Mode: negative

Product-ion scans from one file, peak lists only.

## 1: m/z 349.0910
{"mz_array": [101.038, 115.057, 117.038, 127.055, 129.037, 141.041, 143.054, 145.029, 153.038, 155.052, 158.045, 159.048, 167.057, 169.034, 171.046, 173.025, 182.038, 183.047, 185.064, 186.037, 187.046, 195.049, 197.030, 198.036, 199.041, 210.042, 213.023, 215.033, 223.046, 226.030, 227.037], "intensity_array": [0.08, 0.09, 0.03, 0.07, 0.06, 0.06, 0.13, 0.75, 0.02, 0.10, 0.09, 1.00, 0.05, 0.07, 0.55, 0.83, 0.02, 0.08, 0.02, 0.20, 0.37, 0.13, 0.03, 0.05, 0.39, 0.11, 0.03, 0.03, 0.02, 0.05, 0.15]}

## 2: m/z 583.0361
{"mz_array": [105.035, 137.025, 149.028, 153.021, 161.025, 163.048, 165.023, 177.016, 179.043, 181.017, 189.027, 191.040, 193.014, 201.023, 205.008, 205.051, 207.035, 221.019, 229.009, 231.033, 233.014, 235.032, 241.050, 243.038, 245.014, 249.044, 257.057, 259.027, 261.011, 267.030, 271.032, 277.051, 285.047, 309.048, 324.041, 337.050], "intensity_array": [0.10, 0.12, 0.10, 0.65, 0.07, 0.13, 0.37, 0.10, 0.15, 0.43, 0.13, 0.12, 0.45, 0.10, 0.15, 0.33, 0.20, 0.15, 0.07, 0.25, 0.08, 0.42, 0.08, 0.19, 1.00, 0.10, 0.11, 0.27, 0.17, 0.08, 0.13, 0.09, 0.22, 0.24, 0.08, 0.10]}

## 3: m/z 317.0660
{"mz_array": [101.042, 103.057, 113.040, 127.059, 129.035, 141.040, 145.034, 155.055, 158.042, 159.049, 167.056, 169.035, 169.069, 171.050, 171.099, 173.029, 179.050, 182.045, 183.049, 184.058, 185.065, 186.041, 187.045, 195.049, 197.068, 199.041, 210.040, 211.042, 213.062, 223.047, 225.061], "intensity_array": [0.14, 0.02, 0.04, 0.04, 0.09, 0.06, 0.92, 0.03, 0.13, 0.84, 0.07, 0.18, 0.02, 0.36, 0.03, 0.22, 0.02, 0.03, 0.07, 0.06, 1.00, 0.05, 0.07, 0.21, 0.13, 0.09, 0.03, 0.08, 0.12, 0.10, 0.03]}

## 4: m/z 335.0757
{"mz_array": [101.036, 115.058, 127.058, 143.048, 145.030, 155.056, 158.041, 159.047, 171.046, 173.027, 186.032, 187.032, 198.036, 199.044, 335.079], "intensity_array": [0.03, 0.03, 0.03, 0.05, 0.20, 0.03, 0.04, 1.00, 0.15, 0.10, 0.04, 0.16, 0.03, 0.06, 0.05]}

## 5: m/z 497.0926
{"mz_array": [107.016, 111.011, 121.032, 123.012, 124.019, 125.025, 137.026, 139.008, 141.021, 151.008, 153.022, 165.022, 165.992, 166.998, 168.013, 169.017, 174.035, 181.017, 182.026, 183.033, 211.027, 271.048, 313.075], "intensity_array": [0.04, 0.07, 0.07, 0.07, 0.22, 0.33, 0.22, 0.07, 0.21, 0.03, 0.07, 0.20, 0.02, 0.03, 0.04, 0.39, 0.09, 0.05, 0.86, 1.00, 0.08, 0.03, 0.02]}

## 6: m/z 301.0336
{"mz_array": [101.039, 105.031, 113.043, 115.058, 116.029, 117.036, 125.043, 127.057, 129.036, 135.044, 141.035, 143.047, 145.032, 154.049, 155.055, 157.032, 158.039, 159.049, 162.033, 167.053, 169.027, 171.048, 173.017, 173.062, 182.043, 183.049, 185.065, 186.036, 195.053, 198.032, 199.043, 210.041, 211.046, 213.025, 229.064, 239.042], "intensity_array": [0.89, 0.03, 0.06, 0.04, 0.03, 0.07, 0.05, 0.42, 0.15, 0.03, 0.11, 0.05, 0.62, 0.06, 0.32, 0.13, 0.08, 0.34, 0.07, 0.30, 0.12, 0.56, 0.07, 0.08, 0.11, 1.00, 0.18, 0.65, 0.08, 0.04, 0.16, 0.08, 0.16, 0.09, 0.04, 0.08]}

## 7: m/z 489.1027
{"mz_array": [107.012, 123.006, 124.017, 129.043, 159.047, 169.019, 173.023, 174.035, 187.046, 297.068], "intensity_array": [0.03, 0.03, 0.52, 0.03, 0.02, 0.16, 0.06, 1.00, 0.04, 0.02]}

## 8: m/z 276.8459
{"mz_array": [118.942, 134.917], "intensity_array": [1.00, 0.15]}

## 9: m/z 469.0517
{"mz_array": [107.013, 123.010, 124.016, 125.025, 145.032, 161.029, 169.018, 170.100, 171.039, 173.032, 193.008, 195.049, 217.063, 237.058, 371.752], "intensity_array": [0.09, 0.17, 0.31, 1.00, 0.05, 0.02, 0.44, 0.02, 0.03, 0.03, 0.02, 0.08, 0.02, 0.03, 0.04]}

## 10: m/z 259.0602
{"mz_array": [101.044, 103.060, 158.042, 159.049, 186.036, 187.045], "intensity_array": [0.03, 0.02, 0.10, 1.00, 0.02, 0.04]}

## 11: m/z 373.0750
{"mz_array": [107.014, 108.021, 109.029, 110.001, 123.011, 136.987, 137.024, 139.005, 153.020, 165.023, 165.993, 179.001, 181.017, 182.026, 185.062, 194.993, 209.013, 210.021], "intensity_array": [0.02, 0.06, 0.03, 0.35, 0.04, 0.08, 0.07, 0.24, 0.26, 0.03, 0.25, 0.04, 0.33, 1.00, 0.04, 0.03, 0.05, 0.53]}

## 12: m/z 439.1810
{"mz_array": [101.027, 113.022, 131.040, 133.033, 154.023, 210.041, 239.087, 280.875, 327.068], "intensity_array": [0.48, 0.74, 1.00, 0.15, 0.26, 0.14, 0.19, 0.34, 0.16]}
